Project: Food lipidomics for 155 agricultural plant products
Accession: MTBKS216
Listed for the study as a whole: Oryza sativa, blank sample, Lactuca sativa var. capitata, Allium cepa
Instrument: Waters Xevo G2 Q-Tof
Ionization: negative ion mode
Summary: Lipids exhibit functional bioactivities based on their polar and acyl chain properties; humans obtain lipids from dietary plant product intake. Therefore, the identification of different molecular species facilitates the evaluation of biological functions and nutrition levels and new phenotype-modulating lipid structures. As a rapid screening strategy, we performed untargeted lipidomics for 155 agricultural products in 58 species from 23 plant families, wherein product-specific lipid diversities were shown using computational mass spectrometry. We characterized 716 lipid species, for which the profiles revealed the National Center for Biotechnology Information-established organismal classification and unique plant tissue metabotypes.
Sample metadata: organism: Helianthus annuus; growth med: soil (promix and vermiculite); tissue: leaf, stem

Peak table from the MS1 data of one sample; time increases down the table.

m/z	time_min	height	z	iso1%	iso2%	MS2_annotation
941.485	4.73	1.3e3	-	-	-
990.533	4.75	2.5e3	1	63	37
899.674	4.79	7.6e2	-	-	-
860.647	4.80	1.2e4	1	52	19	C47H90NO12-
814.641	4.80	7.9e3	1	45	15
850.619	4.80	5.7e3	1	51	42
974.622	4.80	2.5e3	1	45	21
877.633	4.82	3.5e3	1	69	13
827.585	4.82	1.0e3	-	-	-
912.610	4.83	1.9e3	1	52	-
176.843	4.83	9.0e2	-	-	-
828.578	4.83	8.8e2	-	-	-
176.844	4.85	1.1e3	-	-	-
671.461	4.86	1.1e3	-	-	-
109.041	4.87	9.0e2	-	-	-
695.469	4.88	9.2e2	-	-	-
814.561	4.88	8.4e2	-	-	-
856.607	4.89	7.7e2	-	-	-
178.842	4.90	1.6e3	-	-	-
439.414	4.90	7.9e2	-	-	-
450.346	4.90	7.9e2	-	-	-
935.519	4.92	7.4e3	1	73	45
844.653	4.95	1.3e3	-	-	-
671.469	4.95	1.0e3	-	-	-
998.525	4.97	1.1e3	-	-	-
158.975	4.98	8.4e2	1	15	-
996.705	4.99	8.9e2	1	51	-
531.445	4.99	7.6e2	-	-	-
832.606	5.00	7.6e2	-	-	-
997.519	5.00	1.3e3	-	-	-
875.669	5.01	2.3e3	-	-	-
891.655	5.01	1.2e3	-	-	-
926.625	5.02	1.6e3	-	-	-
891.651	5.03	2.1e3	-	-	-
988.634	5.03	1.4e3	1	53	-
829.667	5.03	1.3e3	-	-	-
829.660	5.03	1.2e3	1	36	-
874.662	5.03	5.0e3	1	58	25
892.654	5.04	1.2e3	1	57	-
864.632	5.04	3.9e3	1	51	50
828.656	5.05	2.2e3	-	-	-
176.844	5.05	1.0e3	-	-	-
504.416	5.06	2.4e3	1	30	-
671.464	5.06	1.0e3	-	-	-
953.530	5.06	2.7e3	1	88	42
770.571	5.06	1.8e3	-	-	-
503.411	5.07	5.9e3	-	-	-
997.517	5.07	1.1e3	-	-	-
158.976	5.07	8.4e2	-	-	-
970.529	5.09	3.1e3	1	59	-
969.525	5.10	3.7e3	-	-	-
858.629	5.11	7.7e2	-	-	-
158.973	5.11	9.6e2	-	-	-
695.465	5.12	1.0e3	-	-	-
176.843	5.12	9.6e2	-	-	-
844.652	5.12	8.9e2	1	50	-
533.457	5.13	1.5e3	1	52	-
693.448	5.14	7.7e2	1	49	-
100.932	5.15	1.5e3	-	-	-
609.558	5.15	2.1e3	1	52	-
688.569	5.15	1.2e3	1	40	-
715.581	5.16	1.4e3	-	-	-
812.573	5.16	1.2e3	-	-	-
698.595	5.17	2.1e3	1	42	-
652.591	5.17	1.8e3	1	41	-
396.389	5.17	1.2e3	-	-	-
1054.531	5.17	1.1e3	-	-	-
1287.932	5.19	6.1e3	1	90	59
1051.516	5.19	4.1e3	-	-	-
956.531	5.19	1.3e3	-	-	-
987.563	5.19	1.1e3	-	-	-
395.387	5.21	2.6e3	-	-	-
927.509	5.21	1.9e3	1	75	78
981.539	5.21	1.3e3	1	37	-
937.537	5.22	3.7e5	1	74	43
951.553	5.22	1.0e4	1	72	34
989.503	5.22	1.9e3	1	85	43
888.682	5.28	6.7e3	1	53	17
954.534	5.28	3.7e3	-	-	-
990.527	5.28	1.1e3	1	48	-
1052.517	5.30	3.5e3	1	55	27
842.674	5.30	2.6e3	1	56	16
905.670	5.30	1.6e3	1	58	-
988.553	5.30	9.2e2	-	-	-
975.564	5.31	1.9e3	1	96	74
978.558	5.31	9.3e2	1	53	22
1022.534	5.31	7.8e2	1	54	-
878.652	5.33	1.9e3	-	-	-
879.645	5.34	2.0e3	1	77	-
997.556	5.35	3.9e3	1	97	64
695.469	5.38	8.8e2	-	-	-
872.685	5.39	3.2e3	-	-	-
176.842	5.39	1.5e3	-	-	-
717.598	5.39	8.2e2	-	-	-
986.654	5.39	7.5e2	1	52	-
862.655	5.40	1.8e3	1	55	61
924.648	5.40	8.2e2	-	-	-
842.594	5.40	7.7e2	-	-	-
827.584	5.40	7.7e2	-	-	-
178.841	5.40	2.0e3	-	-	-
700.599	5.40	1.6e3	-	-	-
535.474	5.41	2.2e3	1	36	-
100.933	5.41	1.3e3	-	-	-
158.974	5.41	1.1e3	-	-	-
797.580	5.41	1.1e3	-	-	-
673.569	5.41	8.6e2	-	-	-
699.590	5.41	2.1e3	-	-	-
873.684	5.41	1.6e3	-	-	-
176.840	5.41	1.6e3	-	-	-
180.839	5.41	1.2e3	-	-	-
674.569	5.41	7.5e2	-	-	-
704.580	5.42	1.5e3	1	38	-
491.486	5.42	9.5e2	-	-	-
683.606	5.42	1.6e3	1	24	-
703.585	5.42	1.3e3	-	-	-
672.570	5.42	1.6e3	-	-	-
683.600	5.42	1.3e3	1	31	-
729.601	5.43	2.5e3	1	42	17
826.585	5.43	2.2e3	1	66	-
712.609	5.43	2.7e3	1	52	16
796.576	5.43	1.6e3	-	-	-
702.580	5.44	2.6e3	-	-	-
974.721	5.44	8.8e2	1	54	-
693.454	5.44	8.1e2	-	-	-
801.601	5.44	9.1e2	-	-	-
682.600	5.45	3.7e3	-	-	-
827.583	5.45	1.0e3	-	-	-
842.585	5.45	8.0e2	-	-	-
765.618	5.45	2.7e3	1	49	19
666.602	5.45	1.3e3	1	42	-
811.625	5.46	2.9e3	1	56	19
158.976	5.46	1.0e3	-	-	-
671.466	5.46	1.2e3	-	-	-
842.600	5.47	8.6e2	-	-	-
868.629	5.47	1.6e3	1	42	-
1000.737	5.47	1.3e3	-	-	-
559.470	5.47	8.2e2	1	28	-
902.695	5.48	2.5e3	1	67	24
867.635	5.48	1.2e3	-	-	-
998.559	5.48	1.1e3	1	79	25
892.668	5.49	1.6e3	1	62	49
409.405	5.49	7.5e2	-	-	-
856.686	5.50	1.4e3	1	52	-
919.687	5.50	9.7e2	1	49	-
879.629	5.51	1.0e3	1	38	-
798.601	5.53	2.5e3	1	59	16
928.506	5.53	9.0e2	-	-	-
937.535	5.54	8.0e4	1	76	44
975.571	5.54	1.6e3	-	-	-
929.495	5.54	1.1e3	-	-	-
987.558	5.54	1.1e3	1	86	-
1051.516	5.56	3.6e3	1	87	59
954.522	5.56	2.8e3	1	76	44
976.558	5.56	2.2e3	1	70	35
951.550	5.56	2.0e3	1	83	-
1423.983	5.56	9.0e2	-	-	-
1005.542	5.56	7.6e2	1	100	-
531.443	5.57	3.3e3	1	44	-
954.533	5.57	2.4e3	1	87	50
927.511	5.57	1.8e3	-	-	-
1054.518	5.57	1.3e3	-	-	-
989.498	5.57	1.1e3	-	-	-
691.434	5.58	1.0e3	-	-	-
871.622	5.64	1.2e3	-	-	-
158.975	5.64	9.3e2	-	-	-
881.650	5.65	8.3e3	1	61	18
727.627	5.67	5.7e3	1	25	4
696.611	5.67	2.3e3	-	-	-
726.625	5.69	1.3e4	1	49	11	C43H84NO7-
680.621	5.69	7.6e3	1	46	22	C42H83NO5 [M-H]-
716.594	5.69	5.5e3	1	43	39
743.613	5.69	4.6e3	-	-	-
840.601	5.69	4.0e3	1	57	32
778.583	5.69	1.6e3	1	57	-
765.641	5.69	1.2e3	-	-	-
870.627	5.69	7.8e2	-	-	-
764.652	5.71	1.0e3	-	-	-
968.680	5.73	1.4e3	-	-	-
695.469	5.73	8.8e2	-	-	-
916.711	5.74	6.8e3	1	50	17
423.420	5.75	7.9e3	1	34	7
870.701	5.75	3.2e3	1	56	-
933.698	5.75	2.5e3	1	44	20
824.619	5.75	2.1e3	1	61	-
1030.684	5.75	1.1e3	-	-	-
870.618	5.75	9.6e2	-	-	-
906.680	5.76	3.4e3	1	56	-
934.701	5.76	1.1e3	1	49	-
1074.750	5.77	7.5e2	-	-	-
813.623	5.79	1.7e3	1	32	-
908.685	5.79	1.6e3	-	-	-
869.649	5.79	2.6e3	-	-	-
870.640	5.79	2.3e3	-	-	-
1073.734	5.79	8.6e2	-	-	-
812.617	5.81	3.1e3	-	-	-
870.634	5.81	1.8e3	-	-	-
881.650	5.81	2.8e3	1	61	-
872.615	5.81	8.2e2	-	-	-
813.615	5.83	9.0e2	-	-	-
882.653	5.84	1.8e3	-	-	-
682.632	5.84	8.9e2	-	-	-
843.617	5.85	8.4e2	-	-	-
100.932	5.85	1.2e3	-	-	-
859.652	5.85	7.5e2	-	-	-
728.637	5.86	2.4e3	1	43	-
870.620	5.86	1.4e3	-	-	-
180.839	5.86	8.9e2	-	-	-
937.537	5.86	8.5e2	-	-	-
719.614	5.86	8.3e2	-	-	-
871.627	5.86	1.4e3	-	-	-
720.616	5.86	8.7e2	-	-	-
745.633	5.86	9.5e2	1	70	20
842.608	5.87	1.2e3	-	-	-
671.464	5.87	1.0e3	-	-	-
718.613	5.87	1.3e3	-	-	-
564.509	5.88	1.5e3	-	-	-
857.649	5.88	3.2e3	1	58	-
900.716	5.88	1.2e3	-	-	-
519.518	5.89	1.2e3	-	-	-
682.637	5.89	8.6e2	-	-	-
563.504	5.89	3.8e3	-	-	-
158.974	5.89	1.1e3	-	-	-
695.464	5.89	7.9e2	-	-	-
824.603	5.91	1.6e3	-	-	-
710.631	5.92	9.7e3	1	46	12	C43H84NO6-
700.602	5.92	2.5e3	1	43	-
727.617	5.92	2.0e3	-	-	-
740.638	5.92	1.9e3	1	53	-
825.608	5.92	1.5e3	1	38	-
664.628	5.93	1.3e3	1	58	-
694.636	5.93	1.2e3	1	33	-
730.609	5.93	1.1e3	1	60	-
792.603	5.93	7.6e2	-	-	-
664.621	5.94	1.1e3	1	68	-
762.597	5.94	8.5e2	-	-	-
870.631	5.95	1.2e3	-	-	-
886.658	5.95	8.4e2	1	31	-
883.666	5.96	9.7e3	1	60	18
873.635	5.96	1.6e3	1	80	48
176.840	5.99	1.2e3	-	-	-
519.509	5.99	1.1e3	-	-	-
845.650	6.00	1.5e3	1	53	-
669.446	6.02	1.0e3	-	-	-
857.656	6.03	2.1e3	1	51	-
517.462	6.04	2.4e4	1	37	8	C34H61O3-
826.631	6.04	9.3e3	1	53	17	PE 42:2, C47H90NO8P [M-H]-
857.643	6.06	1.8e3	1	62	-
559.472	6.08	2.4e3	1	33	12
871.572	6.08	1.1e3	-	-	-
560.475	6.09	1.0e3	1	29	-
869.560	6.11	5.9e3	1	59	-
712.647	6.12	1.1e3	-	-	-
713.654	6.12	8.7e2	-	-	-
765.610	6.12	7.8e2	-	-	-
871.577	6.13	9.5e2	-	-	-
764.611	6.14	1.0e3	-	-	-
1004.750	6.14	1.3e3	1	26	-
1003.746	6.16	1.2e3	-	-	-
859.666	6.17	9.5e3	1	46	19
849.638	6.17	1.3e3	1	78	49
724.645	6.17	1.1e3	1	64	-
754.656	6.18	2.8e3	1	45	19
708.650	6.18	1.6e3	1	43	20
744.630	6.19	1.8e3	1	56	57
771.649	6.19	1.5e3	1	43	-
1029.758	6.20	1.7e3	-	-	-
868.622	6.22	1.2e3	-	-	-
944.731	6.22	9.4e2	-	-	-
1030.764	6.22	1.4e3	-	-	-
914.685	6.24	1.5e3	-	-	-
944.741	6.24	9.4e2	-	-	-
870.621	6.24	1.5e3	-	-	-
915.689	6.25	8.7e2	-	-	-
695.465	6.26	1.1e3	1	35	-
885.680	6.26	2.1e3	-	-	-
886.680	6.28	1.2e3	-	-	-
176.843	6.28	1.0e3	-	-	-
841.642	6.28	9.1e2	-	-	-
840.650	6.28	1.7e3	1	52	-
869.556	6.29	1.4e3	-	-	-
451.451	6.31	4.9e3	1	28	7
870.608	6.31	1.6e3	-	-	-
531.477	6.31	4.1e3	1	33	-
914.697	6.33	1.3e3	-	-	-
870.624	6.34	1.2e3	-	-	-
693.447	6.35	1.0e3	-	-	-
914.684	6.37	1.2e3	-	-	-
1005.761	6.41	6.7e3	1	75	-
1103.723	6.42	8.4e2	1	59	51
1007.767	6.43	2.0e3	1	29	-
755.655	6.43	9.0e2	1	42	-
739.669	6.43	8.9e2	1	23	-
728.635	6.45	9.1e2	1	49	26
738.667	6.46	1.2e3	-	-	-
1031.780	6.47	1.5e3	1	58	-
695.465	6.49	9.7e2	1	56	-
100.932	6.49	1.2e3	-	-	-
854.672	6.54	1.2e3	1	58	22
545.494	6.57	3.1e4	1	37	8	C36H65O3-
608.491	6.58	1.6e3	1	35	-
705.475	6.58	9.0e2	-	-	-
587.506	6.58	8.7e2	-	-	-
887.700	6.63	9.6e2	1	60	23
888.694	6.65	7.8e2	-	-	-
695.468	6.68	1.1e3	-	-	-
671.465	6.69	1.5e3	-	-	-
1444.936	6.73	1.1e3	-	-	-
1443.936	6.74	1.2e3	-	-	-
870.624	6.77	8.3e2	-	-	-
176.842	6.78	9.3e2	-	-	-
1033.789	6.81	1.2e3	-	-	-
1034.791	6.81	1.3e3	1	40	-
1034.801	6.83	8.8e2	-	-	-
178.842	6.83	1.2e3	-	-	-
479.483	6.84	2.6e3	-	-	-
695.467	6.85	1.1e3	-	-	-
480.487	6.86	1.2e3	-	-	-
1444.930	6.86	8.5e2	-	-	-
697.480	6.86	7.7e2	1	23	-
669.449	6.86	7.7e2	-	-	-
693.450	6.88	1.0e3	-	-	-
862.619	6.89	3.5e3	1	75	-
1445.949	6.91	1.3e3	-	-	-
1446.964	6.96	9.7e2	-	-	-
176.843	6.96	9.5e2	-	-	-
1446.949	7.02	1.0e3	-	-	-
697.475	7.03	7.5e2	-	-	-
671.466	7.03	1.3e3	-	-	-
1445.933	7.05	9.2e2	-	-	-
574.525	7.06	1.8e3	1	27	-
573.525	7.07	4.6e3	-	-	-
1446.944	7.08	8.3e2	-	-	-
100.933	7.10	1.2e3	-	-	-
695.468	7.15	1.1e3	-	-	-
176.843	7.19	1.0e3	-	-	-
669.451	7.20	9.4e2	-	-	-
1448.970	7.25	9.6e2	-	-	-
109.041	7.26	1.0e3	-	-	-
158.976	7.26	1.1e3	-	-	-
100.934	7.29	1.1e3	1	8	7
1445.940	7.30	8.1e2	1	55	-
695.456	7.33	1.2e3	-	-	-
696.465	7.35	7.6e2	-	-	-
507.514	7.35	1.5e3	1	47	13
109.040	7.41	8.4e2	-	-	-
176.843	7.41	9.4e2	-	-	-
693.449	7.50	1.0e3	-	-	-
176.844	7.55	1.2e3	-	-	-
943.755	7.56	8.1e2	1	84	-
669.451	7.57	1.0e3	-	-	-
158.975	7.58	8.9e2	-	-	-
671.465	7.61	1.8e3	-	-	-
695.466	7.61	1.7e3	-	-	-
693.448	7.62	1.1e3	1	60	-
109.040	7.72	8.2e2	-	-	-
158.976	7.77	9.6e2	-	-	-
561.566	7.77	7.8e2	-	-	-
671.472	7.78	1.2e3	-	-	-
750.624	7.83	9.9e2	-	-	-
535.547	7.83	8.1e2	-	-	-
748.616	7.85	5.9e3	1	53	-
695.470	7.87	9.3e2	-	-	-
695.462	7.88	1.2e3	-	-	-
178.842	7.90	1.6e3	-	-	-
1118.903	7.93	9.2e2	-	-	-
695.471	7.93	1.0e3	-	-	-
1117.886	7.94	1.2e3	1	60	-
971.796	7.98	1.4e3	1	71	-
973.814	7.99	7.4e2	-	-	-
671.466	8.03	1.6e3	-	-	-
176.844	8.06	1.1e3	-	-	-
109.041	8.06	7.6e2	-	-	-
693.456	8.13	7.8e2	1	34	-
695.468	8.16	1.1e3	-	-	-
671.466	8.18	1.3e3	-	-	-
669.451	8.19	7.9e2	1	41	-
589.593	8.22	1.5e3	1	60	-
671.467	8.23	1.7e3	-	-	-
589.593	8.24	2.0e3	-	-	-
695.463	8.24	1.2e3	-	-	-
669.448	8.30	8.0e2	-	-	-
695.466	8.35	1.3e3	1	47	-
176.844	8.52	1.1e3	-	-	-
693.451	8.54	9.6e2	1	47	-
671.469	8.55	1.6e3	-	-	-
669.452	8.61	8.0e2	-	-	-
695.471	8.61	1.1e3	-	-	-
176.844	8.61	1.1e3	-	-	-
100.933	8.62	1.4e3	-	-	-
109.041	8.62	9.9e2	-	-	-
693.454	8.65	1.1e3	-	-	-
696.481	8.69	8.4e2	-	-	-
176.843	8.73	1.1e3	-	-	-
693.442	8.76	7.6e2	-	-	-
695.465	8.80	1.1e3	-	-	-
176.844	8.88	1.1e3	-	-	-
693.450	8.88	1.1e3	-	-	-
671.464	8.95	1.3e3	-	-	-
180.841	9.00	7.5e2	-	-	-
178.842	9.01	1.6e3	-	-	-
